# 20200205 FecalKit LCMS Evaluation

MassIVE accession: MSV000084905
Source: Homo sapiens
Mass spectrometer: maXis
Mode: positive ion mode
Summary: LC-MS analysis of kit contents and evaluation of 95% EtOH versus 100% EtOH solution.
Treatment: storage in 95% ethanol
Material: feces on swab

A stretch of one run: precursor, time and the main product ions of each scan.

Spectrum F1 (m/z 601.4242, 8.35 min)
95.0573	63
119.0585	117
125.1088	50
137.0353	60
137.1095	129
145.0050	86
147.0944	52
173.1155	62
175.1275	49
177.0352	710
181.0653	77
187.1282	69
203.1611	50
215.1608	83
219.1825	52
229.1867	50
253.2040	70
279.2307	60
297.2438	54
334.2296	236
407.3625	400
408.3647	265
485.3572	54
586.4462	119
598.4484	261
598.5390	55
599.3634	54
599.4628	999

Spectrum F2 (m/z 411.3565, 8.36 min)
83.0552	115
95.0575	100
97.0692	117
107.0567	90
109.0744	245
111.0541	226
123.0194	89
123.0942	105
131.0623	93
133.0778	200
134.0795	93
135.0932	240
137.1097	93
147.0954	274
149.1125	165
154.9887	138
160.1127	95
173.1123	150
189.1457	105
203.1581	92
213.1447	93
281.2060	115
297.1222	92
311.2625	167
328.2681	90
393.3486	341
409.1753	112
411.3583	999

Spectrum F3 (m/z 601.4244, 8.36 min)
95.0557	131
109.0742	122
123.0896	74
135.0916	86
137.1114	91
145.0050	95
145.0781	57
149.1131	60
177.0342	839
178.0360	92
187.1270	104
195.0499	60
201.1520	47
203.1631	49
253.1988	62
269.2141	62
325.2810	54
326.2731	46
334.2310	169
352.2497	81
407.3618	583
408.3635	169
581.4518	60
583.5334	46
586.4457	138
598.4503	476
599.4635	999
601.4203	101

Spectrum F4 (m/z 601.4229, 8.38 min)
95.0568	93
104.9322	51
123.0899	57
146.0076	60
161.1125	122
165.1093	49
177.0350	359
178.0399	62
201.1449	52
207.1588	55
219.1974	51
241.1801	73
253.2007	98
267.2233	59
270.2220	89
279.2214	83
334.2338	213
335.2367	82
352.2438	61
375.2306	53
407.3623	231
408.3644	105
580.4401	84
586.4614	165
587.4708	70
598.4517	401
599.3353	72
599.4636	999

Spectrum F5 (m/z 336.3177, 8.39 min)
81.0376	93
83.0551	221
85.0721	145
95.0571	95
97.0362	75
97.0737	200
109.0741	130
111.0555	125
111.0932	61
114.0672	106
121.0769	76
125.1061	70
135.0938	187
137.1035	57
139.0884	95
149.1129	52
151.1266	57
170.1358	97
191.1600	72
198.1700	59
226.2004	102
251.2232	67
254.2327	110
277.1300	65
296.2834	57
303.2959	115
321.3056	539
336.3175	999

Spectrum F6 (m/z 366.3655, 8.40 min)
79.0237	82
111.0895	147
121.0386	82
135.0933	92
137.0299	73
144.0676	71
165.0764	71
168.1239	80
170.1319	145
190.8783	75
191.0451	126
193.0328	90
204.1686	103
209.0653	134
223.0795	124
224.2215	88
226.2089	73
233.1415	78
237.0996	98
251.0807	82
293.1777	122
305.1223	73
331.2980	82
347.1791	101
351.1827	86
364.1617	80
364.2399	105
366.3639	999

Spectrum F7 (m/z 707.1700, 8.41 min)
161.1138	27
197.1149	29
199.1295	30
213.0782	25
224.0489	26
255.1983	38
279.2181	25
303.1422	49
309.2502	48
337.2392	37
355.2524	63
357.2726	28
409.3044	68
412.2763	55
414.2922	35
430.2844	37
431.0698	26
447.1121	27
692.5660	112
693.5603	31
703.4916	43
703.5377	82
704.5378	94
704.5942	30
705.4730	35
705.5244	82
705.6025	26
707.1698	999

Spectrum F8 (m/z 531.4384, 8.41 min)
83.0553	125
121.0745	59
123.0178	41
139.1252	74
149.1087	32
161.1098	71
163.9849	36
169.0812	32
175.1275	77
181.1048	38
209.1384	32
211.1309	37
215.1652	47
221.1371	64
235.1539	33
245.1815	30
261.1702	35
263.1880	30
271.1120	31
275.1848	55
339.2566	124
340.2635	32
357.2702	999
358.2743	223
359.2744	43
529.2604	57
529.4601	37
531.4376	58

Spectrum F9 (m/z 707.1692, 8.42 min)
159.0951	20
207.0152	14
223.0482	15
225.0405	16
266.9836	12
283.0361	12
301.0475	12
303.1487	16
309.2457	28
337.2436	13
356.0694	14
357.0611	15
371.0933	15
372.0915	26
373.0847	17
374.0948	14
412.2782	22
430.2838	18
431.0749	19
447.1146	16
448.1106	13
692.5637	54
693.5593	22
703.4744	11
703.5348	35
704.5309	36
705.5305	42
707.1707	999

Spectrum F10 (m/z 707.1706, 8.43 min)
153.0300	11
157.0858	10
158.0595	11
159.0950	10
223.0481	14
266.9901	11
297.0683	12
299.0563	10
300.0507	12
337.2418	11
357.0603	22
371.0887	15
372.0893	27
373.0955	15
412.2776	22
430.0824	12
431.0929	21
447.1076	27
448.1143	18
692.5597	55
693.5696	15
703.5357	21
704.5146	14
704.5493	14
705.4893	24
705.5219	27
705.5704	20
707.1698	999

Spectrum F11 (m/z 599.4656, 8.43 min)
123.0560	22
133.0771	19
149.1075	18
175.1325	16
177.1079	23
180.0816	58
189.0914	16
217.1518	16
249.0990	18
267.1102	24
297.2269	21
313.1483	23
318.2151	18
319.2138	19
322.2589	27
334.2319	37
356.2148	19
374.2407	24
471.2650	19
538.4509	16
580.4313	21
583.4728	23
596.3602	44
596.4470	60
597.2861	28
597.3242	61
597.4517	505
599.4644	999

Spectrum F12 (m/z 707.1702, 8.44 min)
75.0117	28
107.0590	30
142.9159	26
207.0100	29
223.0493	43
224.0450	27
250.2394	26
268.9744	27
281.0410	36
282.0370	32
283.0297	26
301.0492	28
337.2456	32
357.0636	31
371.0938	47
373.0865	27
412.2775	52
414.2877	26
428.2778	40
448.1180	33
692.5728	74
693.5685	27
704.5250	59
704.5619	37
705.3452	26
705.4988	44
705.5529	30
707.1717	999

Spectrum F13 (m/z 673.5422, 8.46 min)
121.0764	56
147.0954	53
163.1258	74
201.1431	55
215.1692	61
245.2239	52
247.1555	49
261.1719	96
261.2088	53
263.2256	95
279.2210	106
281.2349	103
297.2338	57
309.2440	91
311.2606	44
321.2465	70
337.2444	98
339.2584	87
355.2545	309
356.2603	60
357.2712	999
358.2735	258
359.2842	51
373.2657	123
375.2817	97
637.5231	109
638.5317	55
671.4963	125

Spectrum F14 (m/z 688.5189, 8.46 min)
75.9893	134
95.0586	82
122.0035	86
132.0258	110
133.0059	128
159.0959	81
160.0200	127
173.1122	125
175.0894	81
179.0179	684
196.0461	422
229.1474	84
339.2581	180
358.2693	82
414.2938	448
415.3012	155
516.4702	93
580.5015	210
612.4639	237
613.4661	80
652.4983	283
670.4995	105
671.5045	158
673.5112	78
685.4433	93
685.4939	170
686.5332	80
688.5220	999

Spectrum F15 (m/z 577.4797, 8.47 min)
81.0400	79
109.0737	72
111.0526	66
121.0768	94
123.9811	105
133.0779	93
139.0879	74
265.2042	78
279.2180	180
291.2124	65
305.2338	78
334.2316	268
352.2406	299
353.2404	97
354.2413	69
391.3483	77
403.3531	67
461.3543	66
475.3776	79
539.4472	68
541.4557	97
557.4556	270
558.4562	216
559.4713	999
560.4742	410
561.4831	88
575.4672	202
577.4788	340

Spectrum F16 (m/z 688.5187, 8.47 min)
149.1094	95
150.0363	130
160.0226	86
161.0231	86
179.0172	294
196.0472	215
201.1457	137
297.2452	123
339.2636	97
357.2799	143
412.2817	105
414.2964	440
415.2979	205
416.3117	131
457.4273	87
475.4458	120
562.4859	87
580.4941	115
581.4966	107
612.4660	192
613.4749	117
614.4695	97
652.4872	230
653.5065	278
685.4432	154
685.5172	216
686.4432	89
688.5179	999

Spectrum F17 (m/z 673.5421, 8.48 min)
145.0783	70
161.1112	93
215.1651	71
245.1390	72
263.2224	87
279.2195	201
281.2364	213
283.2521	150
297.2323	240
299.2496	77
309.2492	122
310.2466	96
315.2415	102
337.2422	238
339.2578	67
355.2557	999
356.2570	220
357.2718	831
358.2726	225
359.2847	115
373.2673	629
374.2707	168
375.2853	102
637.5214	244
638.5267	96
655.5305	175
656.5291	73
671.4850	66

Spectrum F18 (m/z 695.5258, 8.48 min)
135.0941	35
137.0699	13
137.1103	15
147.0897	15
149.1108	24
159.0997	36
161.1140	17
164.0930	14
185.1120	27
191.1624	14
199.1352	35
209.1155	17
321.2328	24
335.2124	20
337.2296	57
338.2477	15
340.2613	14
412.2811	92
413.2807	20
414.2961	87
415.2961	28
416.3024	14
677.5710	15
692.5232	30
693.4554	15
693.5144	76
693.6268	16
695.5231	999

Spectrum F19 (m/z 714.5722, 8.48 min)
76.0081	52
121.0764	50
147.0941	64
149.1122	42
158.0602	36
161.1101	86
177.1077	44
187.1307	42
201.1467	94
211.1302	50
215.1649	54
321.2458	87
339.2635	105
340.2612	68
413.2798	36
414.2932	999
415.2959	277
416.3030	90
538.5175	65
556.5280	62
694.5712	42
696.5488	56
697.5488	40
711.5040	81
711.5421	51
712.4907	43
712.5454	45
714.5709	53

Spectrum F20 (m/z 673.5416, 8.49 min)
145.0785	84
147.0950	44
163.1259	36
199.1315	41
215.1636	45
227.1273	49
245.1404	67
265.2390	34
279.2197	125
281.2330	39
283.2530	113
297.2312	88
309.2469	252
310.2519	56
337.2447	198
338.2461	44
339.2626	34
355.2547	999
356.2583	267
357.2709	235
358.2731	41
359.2827	53
373.2662	559
374.2692	153
637.5191	148
638.5262	79
655.5330	142
656.5341	73

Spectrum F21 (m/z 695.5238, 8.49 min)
81.0025	9
163.1266	7
199.1281	8
215.1629	12
232.1715	9
275.0973	8
295.1669	7
321.2390	8
323.1302	11
323.2491	17
337.2251	59
339.2571	11
354.2356	6
357.2752	7
395.2523	13
412.2781	31
413.2788	10
414.2931	16
415.2964	21
416.3156	6
616.5018	7
692.5252	18
693.3414	6
693.4249	9
693.5114	39
693.5999	7
693.6959	9
695.5229	999

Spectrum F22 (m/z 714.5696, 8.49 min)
76.0071	43
133.0758	54
135.0945	74
147.0951	39
149.1100	48
158.0594	48
159.0952	42
161.1109	86
173.1129	33
175.1280	64
201.1449	82
211.1313	30
213.1480	35
215.1616	74
321.2476	94
339.2577	189
340.2571	30
412.2771	29
414.2942	999
415.2973	312
416.3082	60
556.5247	31
588.3990	36
696.5541	89
697.5701	42
711.5103	72
712.5450	74
714.5652	49

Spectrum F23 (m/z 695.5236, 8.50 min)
279.2142	5
283.2607	5
321.2474	6
323.2419	7
337.2323	11
395.2443	16
412.2780	21
414.2993	27
415.3007	8
692.5199	10
693.5202	18
695.5233	999

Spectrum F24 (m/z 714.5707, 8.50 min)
76.0079	33
145.0792	28
158.0595	29
159.0954	69
161.1106	52
163.1302	49
173.1121	35
177.1066	37
201.1452	54
229.1446	35
252.1445	27
321.2466	81
322.2502	31
339.2596	144
340.2638	48
414.2944	999
415.3001	196
416.3013	67
556.5281	30
589.4102	29
694.5361	28
694.5741	31
695.5511	38
696.5553	54
711.4962	87
712.5007	47
712.5553	53
714.5685	49

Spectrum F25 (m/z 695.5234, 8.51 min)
140.0496	7
173.1097	6
187.1305	6
319.2054	5
337.2271	32
338.2226	9
395.2480	13
412.2769	16
414.2945	27
415.3040	7
676.5620	8
678.5482	6
692.5186	12
693.4437	6
693.5100	32
695.5231	999

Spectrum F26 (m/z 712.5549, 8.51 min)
76.0089	62
133.0787	34
145.0795	27
158.0600	46
161.1103	61
163.1262	33
175.1289	44
201.1455	46
203.1230	28
215.1639	67
229.1429	61
243.1974	35
255.1961	59
321.2485	68
339.2595	125
412.2744	27
414.2934	999
415.2959	280
416.3024	59
692.5676	41
693.5735	40
694.5464	66
695.5345	41
696.5581	38
709.5045	37
710.5019	61
710.5780	27
712.5507	37

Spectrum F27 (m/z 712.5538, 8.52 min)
133.0790	25
135.0920	35
147.0932	29
158.0579	51
159.0951	32
161.1106	59
187.1314	25
199.1313	27
201.1439	28
211.1328	38
213.1494	42
215.1630	63
225.1489	33
305.1632	25
321.2458	61
322.2548	26
339.2582	120
412.2803	31
414.2946	999
415.2981	309
416.3008	41
692.5548	42
693.5626	26
694.5478	65
695.5441	36
696.5615	43
710.5168	44
712.5499	55

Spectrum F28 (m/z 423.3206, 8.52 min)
81.0394	284
83.0537	58
95.0573	143
97.0735	49
107.0587	56
109.0741	83
133.0773	87
135.0944	57
137.0724	56
137.1088	130
149.0743	87
149.1101	68
154.9893	104
164.0643	74
165.0704	999
166.0749	86
183.0202	202
190.0806	43
191.0842	57
203.0885	104
205.1024	184
206.1087	47
219.1247	39
231.1234	75
287.1874	58
407.3632	47
421.2086	47
423.3209	205

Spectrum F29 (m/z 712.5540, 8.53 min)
121.0759	23
133.0792	18
135.0921	24
145.0797	25
147.0930	26
161.1104	20
173.1140	21
175.1289	21
177.1084	29
199.1302	25
211.1304	22
215.1638	48
229.1454	22
321.2459	53
339.2592	100
340.2593	36
412.2774	23
414.2943	999
415.2975	329
416.3045	62
428.2838	19
536.5027	26
554.5121	55
692.5724	20
694.5395	63
695.5411	34
696.5538	30
710.4994	39

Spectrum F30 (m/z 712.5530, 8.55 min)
76.0083	41
147.0924	42
149.1098	31
158.0605	38
161.1104	38
173.1115	41
185.1137	36
201.1469	26
211.1338	39
213.1480	35
215.1622	83
304.1804	26
305.1633	31
321.2455	66
339.2608	133
340.2616	26
412.2848	31
414.2949	999
415.2998	318
416.3035	77
417.3100	29
536.5038	41
554.5198	25
692.5613	31
694.5402	71
695.5386	48
710.5042	48
710.5981	35

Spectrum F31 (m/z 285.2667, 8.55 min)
81.0379	49
83.0534	24
85.0709	116
87.0128	25
89.0305	80
95.0593	24
99.0909	24
101.0329	23
103.0485	73
111.0532	42
125.0731	50
131.0805	57
135.0965	39
139.0890	51
160.9938	23
163.1257	48
167.1224	27
183.1525	26
187.1469	28
216.1804	28
228.9904	30
237.2078	52
257.2339	999
258.2388	184
259.2423	51
269.1921	25
275.2455	91
285.2691	492

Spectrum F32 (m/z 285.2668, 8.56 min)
83.0522	12
85.0697	36
89.0327	28
95.0581	41
97.0366	20
97.0741	18
99.0892	13
103.0492	76
111.0503	12
117.0641	30
121.0760	13
123.0913	13
139.0908	12
145.1009	16
149.1086	28
157.0997	15
159.1229	21
163.1253	26
167.1237	12
187.1523	17
201.1624	13
219.1932	26
220.2002	12
257.2340	999
258.2365	149
275.2458	162
276.2605	17
285.2678	301

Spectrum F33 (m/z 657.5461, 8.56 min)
121.0735	22
133.0788	24
135.0937	32
147.0931	27
149.1112	25
163.1267	35
175.1290	37
187.1303	16
201.1454	50
203.1620	20
215.1616	34
225.1470	20
243.1993	16
247.1526	21
249.1706	17
261.1729	38
265.2399	31
266.2384	17
283.2509	285
284.2535	49
299.2469	21
321.2449	20
339.2585	29
357.2702	999
358.2743	286
359.2781	32
654.4786	19
655.4910	55

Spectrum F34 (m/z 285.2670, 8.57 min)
83.0567	12
85.0709	47
89.0302	47
97.0723	17
101.0336	10
103.0482	44
111.0538	13
113.1036	10
115.0489	11
117.0657	15
125.0686	10
139.0865	14
149.1147	11
153.1047	10
153.1427	10
239.2210	14
257.2343	999
258.2382	207
275.2449	103
276.2519	24
285.2675	329

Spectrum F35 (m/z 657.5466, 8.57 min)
121.0772	23
135.0934	35
145.0796	18
147.0966	26
149.1095	28
161.1106	21
163.1278	23
175.1267	17
181.1027	17
187.1299	17
195.1209	13
201.1451	38
215.1633	43
243.1980	22
247.1527	20
247.2293	24
249.1720	21
261.1718	39
265.2386	48
266.2433	16
283.2513	262
284.2550	55
339.2596	29
357.2710	999
358.2751	242
359.2766	35
654.4803	14
655.4894	35

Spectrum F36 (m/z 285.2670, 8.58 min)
75.0126	21
83.0553	48
85.0706	71
87.0127	15
89.0308	105
95.0564	18
97.0714	14
103.0477	97
109.0772	18
111.0518	24
117.0644	40
121.0746	12
123.0180	12
125.0710	30
131.0821	23
135.0950	20
139.0890	27
143.0810	22
145.1015	23
153.1088	24
187.1447	14
219.1937	37
239.2168	19
257.2336	999
258.2362	192
275.2455	99
276.2490	22
285.2668	321

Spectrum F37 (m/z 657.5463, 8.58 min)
119.0596	19
121.0762	21
133.0775	16
135.0917	37
147.0941	21
149.1100	27
163.1257	30
175.1290	21
181.1030	15
195.1197	18
201.1461	35
207.1218	16
215.1635	32
229.1800	17
243.1956	22
247.1556	23
247.2266	22
249.1697	21
261.1736	45
265.2394	53
275.1870	15
283.2511	275
284.2564	54
339.2600	27
357.2704	999
358.2746	223
359.2758	29
655.4947	42

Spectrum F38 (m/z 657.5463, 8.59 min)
109.0740	20
119.0606	27
121.0738	31
135.0936	46
147.0933	38
149.1103	30
175.1236	28
187.1286	26
189.1454	20
201.1455	41
215.1611	29
221.1376	21
229.1785	24
243.1975	28
247.1571	26
247.2358	25
261.1702	86
265.2386	65
283.2513	244
284.2563	42
299.2489	28
339.2614	38
357.2712	999
358.2739	268
359.2747	33
621.4365	24
654.4764	82
655.4866	167

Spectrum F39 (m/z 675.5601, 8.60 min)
109.0752	31
121.0766	39
135.0926	40
143.0833	26
147.0930	62
159.0930	22
161.1115	24
175.1274	25
187.1299	22
193.1059	34
195.1203	40
211.1320	22
215.1644	34
221.1357	45
239.1629	23
247.1552	55
264.2527	22
281.2353	58
283.2534	175
284.2565	32
299.2471	62
321.2531	29
339.2574	49
357.2700	999
358.2751	245
359.2867	44
672.5212	23
673.5099	43

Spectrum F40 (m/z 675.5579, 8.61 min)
133.0795	23
135.0924	24
147.0930	22
149.1089	21
161.1125	18
163.1273	21
175.1274	40
181.1038	22
189.1444	20
201.1455	24
215.1629	24
229.1440	18
247.1535	23
261.1741	23
265.2383	27
275.1883	24
281.2322	30
283.2516	102
284.2587	21
299.2473	25
321.2447	21
339.2589	39
357.2710	999
358.2746	291
359.2797	39
375.2811	20
639.5349	24
673.5003	35

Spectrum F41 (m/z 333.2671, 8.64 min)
97.0333	53
107.9326	27
119.0594	69
123.0556	65
125.0719	39
137.1100	39
139.9676	41
145.0898	52
159.0963	33
177.0704	44
189.0708	27
192.1259	33
212.0922	38
221.1050	36
221.1461	57
236.1589	26
245.0967	44
247.1136	34
273.1389	27
275.2278	38
277.1343	90
289.1656	43
291.2221	28
297.1271	34
319.2874	36
331.1789	79
331.2984	37
333.2665	999

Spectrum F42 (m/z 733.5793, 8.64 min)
147.0952	43
149.1104	51
161.1089	47
163.1267	66
173.1116	32
187.1284	52
189.1473	36
195.1215	71
207.1186	31
229.1783	39
249.1685	67
261.1674	44
263.1871	38
277.2045	31
339.2592	91
341.2749	36
357.2706	999
358.2737	267
359.2840	236
360.2939	46
375.2877	43
376.2826	42
454.2896	34
455.2825	37
715.5650	69
716.5652	60
731.4105	32
731.5453	79

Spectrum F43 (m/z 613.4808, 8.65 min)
137.1089	33
145.0387	25
187.1294	20
237.1995	49
251.0735	23
253.2038	45
261.2097	22
267.2243	31
279.2166	21
285.2083	19
294.2281	22
308.2831	24
312.2452	35
334.2351	26
348.2438	45
352.2439	32
400.2818	24
428.3053	27
474.4514	20
558.4777	20
594.4555	37
595.4668	36
596.4688	34
610.4592	26
611.3027	54
611.4456	37
611.5374	26
613.4792	999

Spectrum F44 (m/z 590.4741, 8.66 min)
123.9805	125
217.1819	104
252.2577	164
283.1840	108
306.2697	148
307.2714	158
313.2617	130
319.2904	96
334.2340	703
335.2434	122
350.2295	91
352.2427	888
353.2537	145
366.2575	280
367.2697	164
489.4214	91
572.4625	277
572.5037	88
573.4880	999
574.4860	343
575.4810	91
587.4413	203
587.5003	223
588.3221	206
588.4291	148
588.4825	96
588.5124	133
590.4798	881

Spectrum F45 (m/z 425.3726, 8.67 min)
95.0568	134
109.0740	141
111.0541	64
121.0768	88
123.0910	99
135.0938	150
137.1084	55
149.1107	117
154.9897	67
161.1122	87
165.0701	66
175.1286	69
177.1436	75
183.0222	75
191.1603	61
193.1421	171
195.1566	77
201.1479	51
203.1607	83
205.1781	128
207.1591	99
217.1788	103
219.1568	119
231.1963	237
232.2003	64
233.1730	52
259.2287	148
425.3712	999

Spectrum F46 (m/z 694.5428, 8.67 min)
81.0389	109
119.0615	134
149.1084	192
159.0950	287
189.1096	107
191.1257	137
201.1451	113
202.1517	105
215.1646	207
255.1929	141
319.2252	130
321.2432	160
322.2307	115
332.2100	115
339.2491	177
357.2621	108
412.2803	999
413.2812	249
414.2943	928
415.2970	328
417.2613	116
422.3185	105
676.5580	314
677.5646	133
679.5773	121
691.4526	125
691.5150	173
692.5610	204

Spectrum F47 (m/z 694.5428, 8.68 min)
76.0073	60
117.0422	68
125.0705	69
131.0586	63
149.1107	91
159.0964	324
161.1109	92
197.1136	60
199.1309	128
201.1444	86
215.1647	84
241.1382	65
252.2572	83
319.2313	116
321.2464	104
337.2467	214
339.2521	80
357.2681	88
412.2797	999
413.2045	63
413.2807	406
414.2936	599
415.2975	227
674.5482	72
675.6051	61
676.5903	61
691.5358	168
694.5484	186

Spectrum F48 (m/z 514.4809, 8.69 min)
83.0558	69
95.0560	78
97.0359	43
142.0028	778
160.0499	93
179.1658	48
181.0649	55
181.1364	112
211.1395	50
212.2201	154
212.2487	51
224.2211	366
242.2311	316
272.2460	184
282.2711	92
316.2531	85
327.2004	77
425.1930	44
478.4622	77
496.4144	115
496.4700	999
497.4672	420
498.4679	66
511.2287	51
511.4485	76
512.2462	100
512.3789	78
514.4809	777

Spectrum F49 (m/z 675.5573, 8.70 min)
135.0950	24
149.1100	26
161.1107	19
175.1315	18
189.1469	24
193.1089	19
195.1210	33
201.1473	27
203.1632	23
211.1298	20
215.1612	29
221.1383	21
247.1543	41
261.1709	50
265.2418	38
275.1927	17
283.2518	280
284.2552	64
311.2615	39
321.2484	29
339.2583	104
340.2694	19
357.2702	999
358.2739	287
359.2791	26
375.2820	86
376.2865	28
673.4919	16

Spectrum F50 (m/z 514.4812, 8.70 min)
81.0387	63
83.0550	50
111.0897	31
121.0742	34
137.0336	36
142.0033	289
165.0663	40
181.1367	50
195.0818	33
212.2236	83
224.2220	279
225.2228	96
242.2336	452
252.2529	82
253.2556	37
259.1533	30
260.2468	41
270.2646	30
272.2444	67
316.2592	37
329.1647	34
478.4545	74
479.4608	59
496.4674	999
497.4163	31
497.4727	415
498.4773	61
514.4814	840

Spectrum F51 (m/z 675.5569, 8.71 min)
133.0771	21
135.0937	22
147.0946	25
149.1109	31
161.1112	26
163.1265	22
175.1274	19
201.1475	20
203.1611	17
215.1640	38
221.1414	17
229.1797	17
243.1967	16
247.1557	32
261.1706	36
265.2392	40
275.1868	23
283.2516	245
284.2558	55
311.2642	23
321.2461	25
339.2591	94
340.2627	20
357.2703	999
358.2737	264
359.2754	32
375.2827	78
376.2876	18
